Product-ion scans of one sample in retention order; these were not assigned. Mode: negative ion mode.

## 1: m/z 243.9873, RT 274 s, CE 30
[149.0053 (270) | 186.0306 (114) | 198.0321 (350) | 216.0073 (87) | 227.0342 (261) | 241.0173 (76) | 242.0222 (999)]

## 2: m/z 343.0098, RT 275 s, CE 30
[242.0218 (239) | 254.0229 (191) | 285.0388 (166) | 313.0351 (999)]

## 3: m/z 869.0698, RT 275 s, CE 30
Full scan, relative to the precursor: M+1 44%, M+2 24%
[343.0833 (644) | 423.0400 (999) | 445.0226 (281) | 445.4525 (34)]

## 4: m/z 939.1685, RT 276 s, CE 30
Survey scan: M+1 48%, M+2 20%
[343.0823 (277) | 423.0398 (999)]

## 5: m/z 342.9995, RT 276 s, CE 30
[154.0074 (86) | 226.0274 (88) | 242.0221 (168) | 257.0445 (76) | 269.0468 (98) | 270.0160 (211) | 285.0441 (83) | 313.0356 (999) | 328.0607 (59)]

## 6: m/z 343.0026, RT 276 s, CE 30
[242.0246 (144) | 257.0447 (55) | 269.0491 (106) | 270.0153 (155) | 285.0410 (169) | 298.0127 (137) | 313.0368 (999) | 328.0544 (78)]

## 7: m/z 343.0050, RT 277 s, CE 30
[242.0230 (197) | 254.0226 (64) | 257.0498 (52) | 269.0454 (80) | 270.0183 (120) | 285.0403 (170) | 298.0121 (73) | 313.0356 (999) | 328.0582 (70)]

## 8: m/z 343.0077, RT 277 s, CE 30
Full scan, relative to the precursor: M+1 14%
[226.0262 (42) | 242.0212 (190) | 254.0223 (81) | 257.0434 (112) | 269.0455 (142) | 270.0175 (162) | 285.0416 (214) | 298.0109 (79) | 313.0355 (999) | 328.0589 (78)]

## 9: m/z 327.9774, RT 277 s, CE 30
[242.0219 (999) | 270.0175 (840)]

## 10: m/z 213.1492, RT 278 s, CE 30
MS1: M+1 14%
[106.9976 (999)]

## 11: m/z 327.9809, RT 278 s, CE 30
[165.0182 (268) | 242.0225 (999) | 254.0190 (323) | 270.0146 (919) | 282.9449 (472) | 313.0365 (875)]

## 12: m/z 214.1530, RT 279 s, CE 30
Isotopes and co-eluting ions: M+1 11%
[184.5003 (999)]

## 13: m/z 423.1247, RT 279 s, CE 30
[257.0456 (21) | 269.0454 (22) | 270.0172 (20) | 285.0408 (59) | 313.0356 (914) | 328.0592 (999) | 343.0825 (240)]

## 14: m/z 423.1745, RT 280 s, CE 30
[285.0406 (51) | 312.9627 (28) | 313.0356 (822) | 328.0591 (999) | 343.0826 (252)]

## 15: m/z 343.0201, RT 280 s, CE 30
[213.0555 (59) | 226.0269 (61) | 242.0219 (188) | 254.0216 (153) | 257.0450 (160) | 269.0462 (111) | 270.0166 (182) | 285.0421 (156) | 298.0130 (79) | 313.0353 (999)]

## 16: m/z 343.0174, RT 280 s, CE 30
[226.0273 (42) | 242.0217 (188) | 254.0227 (112) | 257.0442 (83) | 269.0443 (86) | 269.9004 (47) | 270.0180 (201) | 285.0407 (181) | 298.0112 (69) | 313.0357 (999) | 328.0592 (93)]

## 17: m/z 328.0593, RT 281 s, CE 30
[110.0330 (172) | 242.0223 (999) | 254.0221 (214) | 257.0479 (177) | 270.0168 (667) | 285.0405 (174) | 313.0376 (439)]

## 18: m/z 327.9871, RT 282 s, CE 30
[242.0232 (999) | 250.9157 (278) | 254.0221 (357) | 257.0443 (265) | 270.0163 (390) | 282.9467 (500) | 285.0418 (359) | 313.0364 (323)]

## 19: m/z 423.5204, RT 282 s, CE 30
[242.0233 (42) | 269.0449 (27) | 270.0166 (34) | 285.0400 (68) | 286.0439 (32) | 313.0359 (777) | 314.0389 (655) | 328.0590 (748) | 329.0626 (999) | 343.0823 (146) | 344.0860 (252)]

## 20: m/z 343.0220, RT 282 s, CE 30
[213.0580 (32) | 226.0282 (47) | 242.0226 (162) | 254.0210 (71) | 257.0460 (105) | 269.0471 (104) | 270.0165 (114) | 285.0403 (129) | 298.9208 (27) | 313.0349 (999)]

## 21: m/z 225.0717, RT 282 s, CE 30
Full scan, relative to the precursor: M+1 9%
[111.9389 (999)]

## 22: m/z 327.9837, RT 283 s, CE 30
[242.0209 (999) | 270.0204 (720) | 285.0408 (419)]

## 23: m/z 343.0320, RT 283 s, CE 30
[242.0202 (77) | 254.0205 (69) | 257.0441 (113) | 269.0469 (83) | 270.0175 (131) | 285.0412 (168) | 298.0109 (76) | 313.0355 (999) | 328.0580 (73)]

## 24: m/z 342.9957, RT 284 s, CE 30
[242.0218 (116) | 254.0226 (122) | 257.0462 (166) | 269.0460 (162) | 285.0413 (201) | 298.0116 (142) | 313.0354 (999)]

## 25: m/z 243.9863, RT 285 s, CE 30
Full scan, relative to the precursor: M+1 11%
[149.0060 (242) | 161.9975 (185) | 182.0359 (124) | 186.0322 (154) | 198.0308 (197) | 214.0277 (500) | 226.0289 (235) | 226.9848 (156) | 241.0135 (296) | 241.0491 (118) | 242.0217 (999)]

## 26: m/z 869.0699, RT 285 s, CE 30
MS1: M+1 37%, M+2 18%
[202.1786 (49) | 343.0829 (528) | 423.0398 (999) | 423.5066 (30) | 445.0234 (300)]

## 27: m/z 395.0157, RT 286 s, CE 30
[149.0269 (146) | 165.0188 (908) | 193.0116 (95) | 255.0305 (92) | 283.0253 (565) | 284.0213 (144) | 285.0297 (307) | 298.0485 (999) | 300.0272 (372) | 300.0567 (408) | 313.0703 (175) | 315.0516 (679) | 315.0757 (187)]

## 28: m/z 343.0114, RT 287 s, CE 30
[270.0157 (222) | 283.0899 (157) | 285.0423 (274) | 313.0364 (999)]

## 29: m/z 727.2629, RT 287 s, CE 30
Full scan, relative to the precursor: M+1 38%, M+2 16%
[285.1266 (447) | 358.1617 (202) | 400.1683 (159) | 412.1681 (130) | 547.2351 (468) | 565.2590 (246) | 582.2859 (114) | 591.2244 (240) | 607.2598 (999) | 651.2446 (779) | 683.2758 (136)]

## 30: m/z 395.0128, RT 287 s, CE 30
[121.0291 (57) | 161.9991 (51) | 165.0198 (270) | 193.0132 (101) | 255.0306 (93) | 259.0635 (40) | 271.0269 (59) | 283.0251 (633) | 285.0312 (237) | 298.0486 (999) | 300.0304 (132) | 300.0541 (530) | 313.0721 (179) | 315.0501 (283) | 315.0773 (171)]

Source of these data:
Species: Ipomoea batatas
MS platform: Shimadzu LCMS-9030
Study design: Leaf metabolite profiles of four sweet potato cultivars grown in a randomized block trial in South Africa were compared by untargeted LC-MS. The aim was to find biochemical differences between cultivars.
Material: leaves
Strain: Atacama
Extract: 80% methanol
Method: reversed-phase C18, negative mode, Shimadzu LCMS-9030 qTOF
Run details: sample source: leaves Biological Replication
Project: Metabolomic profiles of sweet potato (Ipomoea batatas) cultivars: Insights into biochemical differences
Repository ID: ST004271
